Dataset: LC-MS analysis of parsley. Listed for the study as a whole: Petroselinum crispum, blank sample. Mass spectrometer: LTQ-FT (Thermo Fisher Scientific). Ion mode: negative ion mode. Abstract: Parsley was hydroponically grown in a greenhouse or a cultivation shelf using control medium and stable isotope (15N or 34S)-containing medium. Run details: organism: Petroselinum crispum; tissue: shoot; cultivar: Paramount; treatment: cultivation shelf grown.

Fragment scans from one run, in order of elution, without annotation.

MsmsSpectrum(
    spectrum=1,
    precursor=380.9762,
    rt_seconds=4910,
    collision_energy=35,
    productMz=np.array([321.0503,362.2884,118.8381,312.0075,295.3470,169.0416,250.9680,249.2179,332.3684,349.1304,364.2817,231.0320,366.4015,282.9923,335.3085,161.0908,281.9720,334.1815,254.9485,361.1565,319.3347,327.3965,177.1425,297.1888,325.1592,300.1456,182.9953,285.0612,240.1141,315.2272,112.9019,306.2126,300.8744,293.2394,181.0441,353.3247]),
    i=np.array([100,87,83,67,62,57,56,54,49,47,37,37,37,35,32,30,30,29,28,28,23,22,22,21,19,18,14,14,13,12,10,10,10,10,10,9])
)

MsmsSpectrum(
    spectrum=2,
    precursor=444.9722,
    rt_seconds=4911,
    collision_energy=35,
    productMz=np.array([381.0444,388.4093]),
    i=np.array([100,2])
)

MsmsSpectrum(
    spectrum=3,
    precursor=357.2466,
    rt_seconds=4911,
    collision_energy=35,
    productMz=np.array([339.2835,323.3212,341.3209,243.0723,299.2232,285.2088,271.0290,229.1980,313.3752,201.1001,297.2953,256.9950,315.1724,311.0114,295.2159,269.3038,273.1935,227.1346]),
    i=np.array([100,16,9,6,5,5,5,4,4,4,3,3,3,2,2,2,2,2])
)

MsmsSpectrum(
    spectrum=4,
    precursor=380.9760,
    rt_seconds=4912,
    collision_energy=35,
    productMz=np.array([363.4258,168.9383,118.9559,230.9716,249.2438,321.1588,360.8521,335.2448,371.9425,315.6966,229.1302,339.3873,307.0135,366.1805,179.2122,299.1247,333.2310,352.2920,334.2928,345.3984,218.8605,300.3726,330.6967,254.9626,344.2034,304.1154,199.2212,170.9610,266.2643,223.1244,225.1190,290.1324,271.1746]),
    i=np.array([100,99,91,60,57,54,54,49,38,24,24,24,22,20,20,17,17,12,12,12,10,9,9,8,8,7,7,6,6,5,5,5,4])
)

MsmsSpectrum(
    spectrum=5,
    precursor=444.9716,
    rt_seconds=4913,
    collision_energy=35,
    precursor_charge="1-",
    productMz=np.array([381.0821,399.2487]),
    i=np.array([100,2])
)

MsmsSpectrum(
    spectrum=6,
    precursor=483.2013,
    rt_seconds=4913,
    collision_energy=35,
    productMz=np.array([436.8990,293.2556,335.2068,454.8504,439.2523,385.0576,465.1449,399.3210,405.0405,450.2879,415.1337,283.2222,316.2448,277.3088,273.1592,421.4843,245.0281,346.8138,405.6732,440.4006,270.0993,393.2337,464.1726,467.4321,200.9742,411.4674,327.1464,357.0315,407.2716,351.3651,398.2890,280.3210,276.1493,429.1493,226.8075,441.2453]),
    i=np.array([100,98,72,56,43,42,37,22,22,22,22,18,13,12,12,11,11,10,10,9,9,8,8,8,8,8,8,7,7,7,7,5,5,5,5,4])
)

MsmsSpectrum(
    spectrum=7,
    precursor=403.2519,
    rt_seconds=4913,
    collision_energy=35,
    productMz=np.array([152.9256,339.3208,357.1945,385.2518,170.9497,387.4527,375.0521,359.1491,388.2303,313.1295,187.1069]),
    i=np.array([100,53,53,15,11,8,6,4,3,2,2])
)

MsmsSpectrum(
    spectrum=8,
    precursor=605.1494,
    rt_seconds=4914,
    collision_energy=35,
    productMz=np.array([269.0955,563.3635,545.2862,473.1989,572.3426,443.2960,587.2662,558.7363,447.4987,521.2975,487.3356,562.7230,559.3970,528.5688]),
    i=np.array([100,46,46,39,7,7,4,4,4,3,3,3,3,2])
)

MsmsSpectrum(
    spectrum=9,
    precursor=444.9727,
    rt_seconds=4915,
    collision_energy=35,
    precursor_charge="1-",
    productMz=np.array([381.0860]),
    i=np.array([100])
)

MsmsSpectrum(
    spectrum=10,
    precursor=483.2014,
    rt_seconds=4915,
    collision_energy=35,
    productMz=np.array([335.2141,293.3419,437.2529,439.2660,428.3194,465.4611,411.3228,454.9413,403.3994,234.0371,447.2368,309.3719,317.1283,207.9792,409.1621,313.7325,440.2275,291.9934,312.0403,451.2537,337.3556,436.0895,357.2647,153.1089,227.1460,383.3157,189.0518,406.3835,400.9828,333.1326,355.3253,391.1239,399.9246,404.3133,420.4485,448.3232]),
    i=np.array([100,95,44,41,39,28,21,18,18,18,16,15,15,14,14,12,10,10,9,9,8,7,7,7,7,7,7,7,6,6,6,6,5,5,5,5])
)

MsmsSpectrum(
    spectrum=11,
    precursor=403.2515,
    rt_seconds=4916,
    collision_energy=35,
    productMz=np.array([152.8770,357.2010,339.2999,171.0429,387.3960,385.1920,151.0835,367.4525]),
    i=np.array([100,47,34,8,7,6,4,2])
)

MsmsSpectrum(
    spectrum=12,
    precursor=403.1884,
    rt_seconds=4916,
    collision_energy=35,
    productMz=np.array([152.9220,339.3091,357.2967,171.0192,385.4584,387.3169,340.9525]),
    i=np.array([100,27,24,9,7,5,2])
)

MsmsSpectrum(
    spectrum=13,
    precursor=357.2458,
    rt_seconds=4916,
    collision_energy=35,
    productMz=np.array([339.3643,341.3776,323.3126,243.1766,271.2786,285.3538,229.2787,338.6731,201.0739,299.1760,255.2250,215.0210,185.1749,198.9473,187.2130]),
    i=np.array([100,15,14,9,5,5,4,4,3,3,3,2,2,2,2])
)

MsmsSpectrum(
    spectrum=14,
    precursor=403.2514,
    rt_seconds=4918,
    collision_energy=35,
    productMz=np.array([153.0121,357.1920,339.3207,385.1510,171.0339,359.2040,387.3528,151.0282,327.2077]),
    i=np.array([100,27,26,15,13,3,3,3,2])
)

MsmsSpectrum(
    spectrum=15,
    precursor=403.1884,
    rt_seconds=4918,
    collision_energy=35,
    productMz=np.array([153.0122,357.1623,339.3552,171.0290,385.2520,387.4368,384.4026]),
    i=np.array([100,22,16,15,10,5,2])
)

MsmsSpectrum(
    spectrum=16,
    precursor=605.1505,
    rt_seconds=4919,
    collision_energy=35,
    productMz=np.array([269.0933,563.2172,545.3045,473.2545,586.4315,548.0272,443.1108,455.1663,311.0675,293.1829,469.9613,558.5105,572.2098,587.3592,225.1141]),
    i=np.array([100,77,37,31,5,5,4,4,4,3,3,3,3,2,2])
)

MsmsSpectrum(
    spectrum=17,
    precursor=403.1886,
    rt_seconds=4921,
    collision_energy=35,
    productMz=np.array([153.0305,357.2999,339.1859,171.0513,385.4186]),
    i=np.array([100,16,15,10,9])
)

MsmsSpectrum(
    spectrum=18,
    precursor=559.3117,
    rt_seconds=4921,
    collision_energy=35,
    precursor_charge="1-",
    productMz=np.array([513.1469,541.4550,524.2621,515.3636,345.2824,453.5443,429.2528,478.4735,399.4440,493.1118,414.6738,327.2976,473.7916,470.9939,405.1089,523.5400,494.8867,503.2980]),
    i=np.array([100,23,10,9,7,7,6,4,3,3,3,3,3,3,3,2,2,2])
)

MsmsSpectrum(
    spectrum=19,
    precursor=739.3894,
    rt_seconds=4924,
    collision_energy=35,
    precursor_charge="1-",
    productMz=np.array([655.5004,695.4254,553.4274,724.0012,619.3811,721.2426,693.0519,665.3855,570.3140,704.3839,669.4667,241.1264,489.1675,605.5857,443.2993,537.6177,511.3447,587.0396,330.0800,343.3245,724.7520,419.0996,554.5247]),
    i=np.array([100,40,23,21,17,16,16,14,13,11,11,9,8,6,5,5,5,4,4,3,3,3,2])
)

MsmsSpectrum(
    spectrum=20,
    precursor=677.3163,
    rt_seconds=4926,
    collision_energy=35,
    productMz=np.array([249.1651,441.2418,383.3339,659.4310,268.9341,445.0860,639.5014,331.2635,617.5443,633.2769,597.5171,645.1580,311.1081,624.2784,495.3786,608.4664,561.3514,559.5018,547.3561,251.2481,347.0304,401.4846,658.5916,587.1417,593.4543,339.1356,622.6319,423.4022,447.5341,458.4142,574.3873,467.5704,430.7371,491.8073,348.3765,427.2359]),
    i=np.array([100,79,59,56,38,33,30,27,27,27,22,22,22,18,16,15,15,14,13,11,10,8,8,8,8,7,7,6,6,6,5,5,5,5,4,4])
)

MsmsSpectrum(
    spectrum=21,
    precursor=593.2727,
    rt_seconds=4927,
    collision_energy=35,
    productMz=np.array([315.1328,299.1094,240.9865,277.3093,223.0239,333.0914,259.1470,549.2151,340.9328,557.2703,547.5966,575.1905,590.4544,493.0469,268.2032,435.4859,383.1749,473.2164,546.9095,575.9852,453.2596,284.3189]),
    i=np.array([100,43,42,29,17,13,9,9,8,7,6,6,4,4,3,3,3,2,2,2,2,2])
)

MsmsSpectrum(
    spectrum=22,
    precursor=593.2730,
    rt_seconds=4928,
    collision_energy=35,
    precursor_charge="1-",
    productMz=np.array([315.2319,241.0211,299.1025,277.2632,223.0313,575.3835,557.2220,333.1333,547.1085,549.1086,284.0584,503.4599,550.7321,501.4114,413.3421,395.8848,525.3804]),
    i=np.array([100,48,41,30,25,13,11,10,7,6,5,5,4,3,3,3,2])
)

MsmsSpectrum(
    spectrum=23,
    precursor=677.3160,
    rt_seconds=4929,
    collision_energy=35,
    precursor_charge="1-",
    productMz=np.array([249.1102,659.2567,383.3087,441.3015,459.3309,647.0222,617.3768,445.3996,574.4733,325.2866,531.3572,427.2409,461.7390,349.1909,422.4592,326.0838,601.4542,630.8406,612.9969,645.0015,364.2629,431.1201,458.4525,519.5319,370.1856,269.0914,641.6412,243.0517,569.6166,615.3965,342.1187,247.1646,507.7297,631.6872,649.4194,487.3027]),
    i=np.array([100,81,49,25,19,18,18,15,13,13,13,12,10,10,9,8,8,8,7,7,7,6,6,5,5,4,4,4,4,4,4,3,3,3,3,3])
)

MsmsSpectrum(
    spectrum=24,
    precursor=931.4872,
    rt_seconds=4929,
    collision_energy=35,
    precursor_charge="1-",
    productMz=np.array([912.2441,913.4236,885.4352,890.4749,660.3705,926.9929,503.3271,613.2505,717.7370,515.2787,883.2522,815.5573,779.4846,770.6213,758.5040,909.3873,754.5601]),
    i=np.array([100,84,31,23,23,20,20,18,17,15,14,14,9,8,7,7,6])
)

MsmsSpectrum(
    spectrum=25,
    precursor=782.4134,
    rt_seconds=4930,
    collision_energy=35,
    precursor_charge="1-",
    productMz=np.array([748.5405,249.2552,516.2260,236.2373,498.3621,764.2946,738.4584,763.0649,344.1633,452.1356,253.1947,730.1727,468.2071,491.4338,555.6924,579.6103,451.1326,718.4157,615.7782,730.8623,550.3768,412.2299,328.3320,586.5053,279.2296,526.2168,604.2995,695.4785,719.3917,389.0621]),
    i=np.array([100,98,43,35,33,19,17,16,16,16,12,11,8,7,5,5,5,4,4,4,4,4,3,3,3,3,3,2,2,2])
)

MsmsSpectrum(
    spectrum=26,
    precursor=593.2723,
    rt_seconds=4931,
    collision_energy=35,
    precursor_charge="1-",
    productMz=np.array([315.1058,241.0738,223.0034,277.2831,299.1697,557.3253,333.0041,453.4885,547.0417,258.9499,284.2867,415.2321,473.2101,343.1849,323.2296,477.2416,575.7685,505.9111,255.2893]),
    i=np.array([100,54,36,23,22,14,12,6,5,5,3,3,3,3,3,2,2,2,2])
)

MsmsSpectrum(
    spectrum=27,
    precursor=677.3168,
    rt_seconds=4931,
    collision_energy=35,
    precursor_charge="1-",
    productMz=np.array([249.1537,441.3726,383.1211,617.0569,659.6142,645.3527,640.9453,658.9883,622.5820,559.4547,401.3076,634.6075,269.2654,284.3168,663.4850,486.5772,348.8003,630.2421,633.2269,531.3039,367.4266,648.9031,605.7220,608.8045,332.8724,352.3804,525.4633,423.4626,631.2396,660.7414,593.1220,427.3806,487.4741]),
    i=np.array([100,28,22,21,18,18,13,10,8,7,7,6,6,6,6,6,5,5,4,4,4,4,3,3,3,3,3,3,3,2,2,2,2])
)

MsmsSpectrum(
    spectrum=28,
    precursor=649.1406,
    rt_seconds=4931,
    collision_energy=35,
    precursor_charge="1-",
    productMz=np.array([605.2222,631.4437,477.3369,584.9623,362.3277,588.1160,229.2241,396.7299,373.3594,507.3345,467.4980,527.5092,630.8193,579.3485,440.9651,390.9694,431.2247,447.1085,272.1592,323.2811,267.3021]),
    i=np.array([100,12,11,10,7,7,7,6,5,5,4,4,4,3,3,3,3,3,2,2,2])
)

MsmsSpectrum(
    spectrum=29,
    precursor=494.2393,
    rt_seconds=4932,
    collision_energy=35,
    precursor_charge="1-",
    productMz=np.array([431.4353,458.0769,456.3599,448.2202,476.4597,475.7295,297.1046,284.0054,375.1705,204.0200,407.7264,449.3770,287.1677,413.2791,414.3561,479.3951,256.3001,365.3504,265.2052,451.3549,405.6881,362.3597,318.3932,433.3775,281.2371,462.2913,455.1956,346.6737,226.8111,477.4812,463.7427,458.7715,247.0577,485.3694]),
    i=np.array([100,74,69,61,33,27,16,16,14,14,14,13,11,8,8,7,7,6,5,4,4,4,4,4,4,4,4,3,3,3,3,2,2,2])
)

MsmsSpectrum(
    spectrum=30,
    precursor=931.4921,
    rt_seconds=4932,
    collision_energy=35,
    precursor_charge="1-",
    productMz=np.array([351.3951,629.5075,866.8806,700.3755,894.9391,469.1732,911.0524,903.1457,863.6390,913.0190,846.9888]),
    i=np.array([100,98,98,93,71,65,48,48,24,18,18])
)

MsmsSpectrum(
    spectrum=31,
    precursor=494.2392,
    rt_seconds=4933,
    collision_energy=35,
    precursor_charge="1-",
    productMz=np.array([456.1540,431.2782,458.2209,448.2926,476.2419,479.2380,450.2487,451.4770,463.6580,435.2912,477.9384,345.4245,402.9395,433.2414,261.0089,209.0378,471.7108,311.0472,436.4686,449.2957,413.9124,254.2097,208.1386,322.9904,179.1883,370.3599,456.7793,266.2276,291.3197,313.7086]),
    i=np.array([100,55,54,24,18,17,15,13,12,8,8,6,6,5,5,5,5,5,4,4,4,4,4,3,3,3,2,2,2,2])
)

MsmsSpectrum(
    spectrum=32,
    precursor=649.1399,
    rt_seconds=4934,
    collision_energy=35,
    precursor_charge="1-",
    productMz=np.array([605.2358,536.2358,559.2631,363.4301,489.4605,630.4550,631.4349,634.5335,610.5826,565.1788,640.1691,325.1956,603.6331,624.1243,429.5249,606.4319,456.2549,275.2087,571.4188,378.9119,563.4510]),
    i=np.array([100,10,8,8,7,6,5,5,5,5,4,4,3,3,3,3,3,2,2,2,2])
)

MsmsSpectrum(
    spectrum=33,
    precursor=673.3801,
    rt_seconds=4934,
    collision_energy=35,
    productMz=np.array([627.1036,485.0870,391.4122,628.6808,654.9937,655.7094,253.1052,234.9753,521.2844,281.2922,641.5026,409.4473,645.5734,629.6414,420.0895,491.3286,571.5760,297.0835,589.1556,575.6472,610.8738,348.8642,447.5460,385.2698,591.3902,487.4313,449.2290,495.4799,217.2044,419.4156,630.7551]),
    i=np.array([100,43,28,19,18,13,11,8,7,7,7,7,7,7,5,5,4,4,4,3,3,3,3,3,3,3,3,2,2,2,2])
)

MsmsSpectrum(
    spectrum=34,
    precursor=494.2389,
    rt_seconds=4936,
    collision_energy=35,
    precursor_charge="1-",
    productMz=np.array([431.4450,456.3009,458.1666,476.1365,477.4008,447.5021,448.1079,451.5427,479.4878,430.3046,444.4052,409.0560,463.9263,294.3295,283.9154,480.2973,145.9314,339.2390,463.3074,309.2783,348.4255,304.2301,281.2602,450.1713,282.1393]),
    i=np.array([100,79,69,33,12,10,8,7,6,6,6,5,5,5,5,4,4,4,3,3,3,3,3,2,2])
)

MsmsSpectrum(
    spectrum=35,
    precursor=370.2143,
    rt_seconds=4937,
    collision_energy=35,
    productMz=np.array([228.1374,352.4042,205.1317,202.0655,342.3669,220.1457,227.2204,285.0662,149.0509,254.9928,229.1757,355.3210,219.1838,216.1095,203.1478,257.1057,313.1917,165.0528,141.1760,324.1251,353.3213,213.0809,256.1935,188.2284,207.1788,287.2612,334.3481,167.1475,337.1731,214.1462,286.0869,262.2734,163.0487]),
    i=np.array([100,89,38,33,30,24,21,20,20,19,18,16,12,12,11,8,5,5,4,4,4,3,3,3,3,3,3,3,3,3,2,2,2])
)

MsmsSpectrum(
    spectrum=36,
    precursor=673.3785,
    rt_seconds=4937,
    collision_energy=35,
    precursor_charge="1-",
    productMz=np.array([627.2235,485.1549,391.4688,249.2643,655.4157,311.3124,575.2219,393.2397,449.1138,543.0159,605.3213,664.1900,589.3808,642.6949]),
    i=np.array([100,43,24,12,6,4,4,3,3,3,3,3,2,2])
)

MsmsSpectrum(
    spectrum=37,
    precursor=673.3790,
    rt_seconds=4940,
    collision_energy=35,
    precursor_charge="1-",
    productMz=np.array([627.1675,485.0612,655.3865,391.3297,373.4313,407.4795,609.1430,605.0231,252.8375,585.4171,493.2094,573.8116,593.3967,656.4568,331.2420,627.9810,569.1046]),
    i=np.array([100,45,16,11,8,7,5,5,4,4,4,4,3,3,2,2,2])
)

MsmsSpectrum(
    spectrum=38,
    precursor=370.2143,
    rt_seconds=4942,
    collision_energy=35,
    productMz=np.array([228.1197,352.2946,202.0436,227.1324,342.2954,205.1211,355.2531,149.0145,220.2142,351.4244,229.1086,255.2100,313.2646,219.1994,203.1444,285.3126,257.2068,353.2044,295.3155,167.2043,213.0595,165.0382,214.8600,190.1966,226.1300,216.0170,315.3574,136.1181,211.1815]),
    i=np.array([100,89,32,26,26,22,19,18,17,16,14,12,11,10,10,10,7,4,4,4,4,3,3,3,3,3,2,2,2])
)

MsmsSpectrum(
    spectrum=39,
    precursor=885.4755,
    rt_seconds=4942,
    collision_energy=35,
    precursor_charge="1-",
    productMz=np.array([453.4028,307.1839,409.2503]),
    i=np.array([100,3,2])
)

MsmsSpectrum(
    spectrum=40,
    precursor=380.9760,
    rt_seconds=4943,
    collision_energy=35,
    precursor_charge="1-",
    productMz=np.array([168.9884,118.9101,362.7654,230.9976,249.0271,151.0138,180.8813,339.2103,205.1097,337.2068,331.2717,342.1468,323.0056,321.1156,317.9244,280.9721,307.2566,161.1980,366.1148,340.9781,286.1170]),
    i=np.array([100,97,60,52,19,18,16,15,13,13,11,8,7,7,6,6,5,4,4,2,2])
)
